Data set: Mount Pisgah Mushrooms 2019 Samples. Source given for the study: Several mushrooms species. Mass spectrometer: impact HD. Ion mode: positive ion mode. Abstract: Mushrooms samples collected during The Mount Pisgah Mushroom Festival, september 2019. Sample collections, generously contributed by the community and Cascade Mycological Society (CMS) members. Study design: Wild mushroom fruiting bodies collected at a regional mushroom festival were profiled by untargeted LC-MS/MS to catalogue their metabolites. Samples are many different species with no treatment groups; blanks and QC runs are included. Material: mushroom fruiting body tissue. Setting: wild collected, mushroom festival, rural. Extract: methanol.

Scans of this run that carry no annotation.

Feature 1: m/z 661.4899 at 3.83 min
strong (>30%): 195.119 213.131 277.203 295.215
medium (5-30%): 149.110 155.084 173.097 177.107 196.123 278.206

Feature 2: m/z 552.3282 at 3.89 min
strong (>30%): 184.054
medium (5-30%): 86.068 104.080 185.058 452.238 534.311 552.330
weak (<5%): 186.088 453.239 493.189

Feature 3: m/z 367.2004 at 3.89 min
strong (>30%): 367.200
medium (5-30%): 97.073 127.008 175.092 185.077 217.103 219.083 333.158 349.185 365.213

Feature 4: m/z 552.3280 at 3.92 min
strong (>30%): 184.054
medium (5-30%): 104.080 534.319 552.328
weak (<5%): 86.067 124.974 129.078 185.056 258.095 452.238

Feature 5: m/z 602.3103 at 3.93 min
strong (>30%): 155.067 157.064 162.000 179.029 277.204 370.233 455.253
medium (5-30%): 233.044 473.264 527.276

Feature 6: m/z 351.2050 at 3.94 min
strong (>30%): 127.008 351.206
medium (5-30%): 84.057 107.058 109.074 149.109 177.111 186.085 342.209 349.184

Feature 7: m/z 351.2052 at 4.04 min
strong (>30%): 351.204
weak (<5%): 127.007 185.077 237.065 251.079 255.073 269.095 275.102 333.190 335.209

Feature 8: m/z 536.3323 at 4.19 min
strong (>30%): 184.054
medium (5-30%): 104.080 185.058 518.321 519.326
weak (<5%): 86.067 124.974 351.240

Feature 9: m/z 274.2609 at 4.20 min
strong (>30%): 274.261
medium (5-30%): 88.047 106.059 256.249
weak (<5%): 70.033 102.063 212.220 230.231 257.253

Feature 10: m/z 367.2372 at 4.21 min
strong (>30%): 367.236
medium (5-30%): 127.005 151.094 184.053 197.031 233.049 247.066 277.202 365.185 365.223

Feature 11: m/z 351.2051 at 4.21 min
strong (>30%): 349.189 351.203
medium (5-30%): 127.005 181.101 195.118 249.135 251.148 331.178 333.162 335.209

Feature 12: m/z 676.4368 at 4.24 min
strong (>30%): 185.079
medium (5-30%): 186.085 229.072 230.080 231.082 349.190 367.237 632.447 633.450 676.438

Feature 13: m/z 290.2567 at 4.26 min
strong (>30%): 242.232 290.256
medium (5-30%): 88.046 118.060 243.236
weak (<5%): 272.245

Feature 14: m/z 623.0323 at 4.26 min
strong (>30%): 477.985 540.004 623.032
medium (5-30%): 393.963 413.972 415.964 455.982 475.990 541.007 558.014

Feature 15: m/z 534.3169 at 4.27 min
strong (>30%): 184.054
medium (5-30%): 104.080 185.057 518.318 534.314
weak (<5%): 86.067 188.053 277.201 351.245 360.280

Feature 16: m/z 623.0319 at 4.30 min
strong (>30%): 477.986 540.004 623.032
medium (5-30%): 331.946 393.963 415.966 455.983 475.992 541.005 558.016

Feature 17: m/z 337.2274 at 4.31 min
strong (>30%): 107.058 109.038 123.054 135.057 177.108 319.215 335.208
medium (5-30%): 95.058 151.054 263.148

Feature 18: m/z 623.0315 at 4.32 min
strong (>30%): 540.003 623.032
medium (5-30%): 331.945 393.965 413.970 415.967 455.982 475.989 477.985 558.015

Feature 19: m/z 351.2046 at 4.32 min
strong (>30%): 351.202
medium (5-30%): 93.042 95.058 125.999 185.080 186.079 210.112 324.189 325.188 349.191

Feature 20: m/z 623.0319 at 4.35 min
strong (>30%): 540.004 623.032
medium (5-30%): 393.964 413.970 415.965 455.984 475.988 477.984 541.005 558.015

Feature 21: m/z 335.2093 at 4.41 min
strong (>30%): 335.208
medium (5-30%): 127.007 177.109 317.195 333.194
weak (<5%): 110.042 133.078 185.081 294.225 333.165

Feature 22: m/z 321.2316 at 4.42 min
strong (>30%): 123.055 179.123 265.166 321.230
medium (5-30%): 93.040 109.039 131.062 149.073 266.170 303.217

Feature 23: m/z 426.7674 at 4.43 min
strong (>30%): 127.007 145.019 186.087 193.103 211.115 230.080 275.184 293.197 321.151 380.228

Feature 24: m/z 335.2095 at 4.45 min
strong (>30%): 335.208
medium (5-30%): 105.040 127.007 135.059 177.106 185.077 232.192 317.195 319.213 333.196

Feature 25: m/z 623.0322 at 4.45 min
strong (>30%): 477.985 540.004 623.032
medium (5-30%): 351.951 393.964 413.972 455.982 475.989 541.008 558.016

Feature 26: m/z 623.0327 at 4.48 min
strong (>30%): 477.986 540.003 623.032
medium (5-30%): 393.963 413.971 415.964 455.983 475.989 541.008 558.015

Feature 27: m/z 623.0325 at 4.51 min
strong (>30%): 477.986 540.005 558.015 623.031
medium (5-30%): 293.199 393.963 413.972 415.965 455.984 475.991

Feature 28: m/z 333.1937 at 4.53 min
strong (>30%): 333.192
medium (5-30%): 81.040 95.057 135.095 149.071 153.001 193.103 261.208 267.076 279.216

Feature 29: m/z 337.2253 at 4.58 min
strong (>30%): 335.209 337.225
weak (<5%): 121.075 123.056 135.056 179.121 193.063 232.186 259.109 319.215

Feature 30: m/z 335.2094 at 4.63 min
strong (>30%): 335.209
weak (<5%): 81.040 93.042 95.057 135.092 191.088 199.045 241.059 259.072 294.230
